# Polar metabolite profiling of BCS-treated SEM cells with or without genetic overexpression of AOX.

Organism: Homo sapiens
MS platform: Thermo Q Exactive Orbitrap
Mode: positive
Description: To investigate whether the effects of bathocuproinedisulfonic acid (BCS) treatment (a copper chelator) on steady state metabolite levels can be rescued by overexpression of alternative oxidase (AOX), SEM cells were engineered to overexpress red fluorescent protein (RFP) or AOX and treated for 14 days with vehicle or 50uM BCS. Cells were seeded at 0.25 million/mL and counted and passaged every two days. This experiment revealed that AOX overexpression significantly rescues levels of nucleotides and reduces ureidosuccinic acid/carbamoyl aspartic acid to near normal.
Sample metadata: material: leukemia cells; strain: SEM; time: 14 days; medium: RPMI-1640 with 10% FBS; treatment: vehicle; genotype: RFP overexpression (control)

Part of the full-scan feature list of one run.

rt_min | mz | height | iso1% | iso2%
0.30 | 153.127 | 4.0e4 | - | -
0.53 | 288.252 | 3.9e4 | - | -
0.75 | 237.195 | 5.3e5 | 16 | -
0.87 | 424.361 | 3.9e4 | - | -
1.06 | 199.216 | 7.0e4 | - | -
1.11 | 182.190 | 2.6e5 | - | -
1.19 | 183.193 | 4.9e4 | - | -
1.29 | 211.180 | 4.6e4 | - | -
1.53 | 87.104 | 3.8e4 | - | -
1.73 | 884.535 | 5.3e5 | - | -
1.73 | 339.287 | 4.9e5 | - | -
1.73 | 336.325 | 4.8e5 | - | -
1.73 | 387.288 | 2.2e5 | - | -
1.73 | 909.539 | 2.0e5 | - | -
1.73 | 657.298 | 1.1e5 | - | -
1.76 | 603.532 | 6.3e5 | 49 | -
1.76 | 885.540 | 4.9e5 | 82 | -
1.76 | 87.839 | 3.3e5 | - | -
1.76 | 280.262 | 3.0e5 | - | -
1.76 | 932.617 | 2.9e5 | - | -
1.76 | 930.600 | 2.6e5 | - | -
1.76 | 655.561 | 2.5e5 | - | -
1.76 | 100.509 | 2.2e5 | - | -
1.76 | 653.546 | 2.2e5 | - | -
1.76 | 865.568 | 2.0e5 | - | -
1.76 | 863.554 | 1.9e5 | - | -
1.76 | 341.303 | 1.7e5 | - | -
1.76 | 575.500 | 1.4e5 | - | -
1.78 | 869.364 | 6.3e5 | 63 | -
1.78 | 748.516 | 6.2e5 | 69 | -
1.78 | 676.294 | 5.1e5 | - | -
1.78 | 691.306 | 5.0e5 | - | -
1.78 | 880.581 | 4.8e5 | 43 | -
1.78 | 85.393 | 4.0e5 | - | -
1.78 | 672.268 | 2.9e5 | - | -
1.78 | 876.550 | 2.9e5 | - | -
1.78 | 637.300 | 2.9e5 | - | -
1.78 | 722.504 | 2.8e5 | - | -
1.78 | 732.334 | 2.0e5 | - | -
1.78 | 601.516 | 1.7e5 | - | -
1.81 | 610.178 | 4.8e5 | 54 | -
1.81 | 882.595 | 4.8e5 | 68 | -
1.81 | 758.212 | 4.5e5 | 75 | 79
1.81 | 774.535 | 3.9e5 | - | -
1.81 | 81.504 | 3.6e5 | - | -
1.81 | 436.340 | 3.0e5 | - | -
1.81 | 92.507 | 2.8e5 | - | -
1.81 | 728.552 | 2.7e5 | - | -
1.81 | 83.616 | 2.4e5 | - | -
1.81 | 599.501 | 2.4e5 | - | -
1.81 | 85.505 | 2.3e5 | - | -
1.81 | 190.049 | 2.2e5 | - | -
1.81 | 721.500 | 2.1e5 | - | -
1.81 | 688.260 | 1.9e5 | - | -
1.83 | 742.568 | 6.0e5 | - | -
1.83 | 824.609 | 5.8e5 | 67 | -
1.83 | 716.516 | 5.7e5 | - | -
1.83 | 87.175 | 5.3e5 | - | -
1.83 | 89.953 | 5.1e5 | - | -
1.83 | 702.535 | 5.0e5 | - | -
1.83 | 864.632 | 4.9e5 | 61 | -
1.83 | 738.537 | 4.5e5 | - | -
1.83 | 823.634 | 4.2e5 | - | -
1.83 | 87.062 | 3.8e5 | - | -
1.83 | 429.287 | 3.6e5 | - | -
1.83 | 92.732 | 3.4e5 | - | -
1.83 | 884.605 | 3.2e5 | - | -
1.83 | 89.618 | 2.8e5 | - | -
1.83 | 825.648 | 2.8e5 | - | -
1.83 | 88.288 | 2.3e5 | - | -
1.83 | 167.033 | 1.8e5 | - | -
1.83 | 71.085 | 1.6e5 | - | -
1.83 | 93.068 | 1.6e5 | - | -
1.85 | 754.527 | 6.3e5 | 48 | -
1.85 | 462.965 | 3.8e5 | - | -
1.85 | 90.289 | 3.8e5 | - | -
1.85 | 84.731 | 3.8e5 | - | -
1.85 | 415.272 | 2.4e5 | - | -
1.85 | 88.512 | 2.3e5 | - | -
1.85 | 82.727 | 2.2e5 | - | -
1.85 | 92.620 | 2.1e5 | - | -
1.88 | 392.252 | 6.1e5 | - | -
1.88 | 87.397 | 5.8e5 | - | -
1.88 | 352.319 | 5.4e5 | - | -
1.88 | 449.347 | 4.9e5 | - | -
1.88 | 354.335 | 4.8e5 | - | -
1.88 | 820.578 | 4.5e5 | - | -
1.88 | 81.392 | 4.1e5 | - | -
1.88 | 842.650 | 4.0e5 | - | -
1.88 | 82.951 | 3.7e5 | - | -
1.88 | 78.503 | 3.5e5 | - | -
1.88 | 378.966 | 3.0e5 | - | -
1.88 | 477.377 | 3.0e5 | - | -
1.88 | 86.949 | 3.0e5 | - | -
1.88 | 740.551 | 2.8e5 | - | -
1.88 | 82.955 | 2.7e5 | - | -
1.88 | 85.841 | 2.2e5 | - | -
1.88 | 79.840 | 2.1e5 | - | -
1.90 | 678.498 | 6.3e5 | 43 | -
1.90 | 305.246 | 5.2e5 | - | -
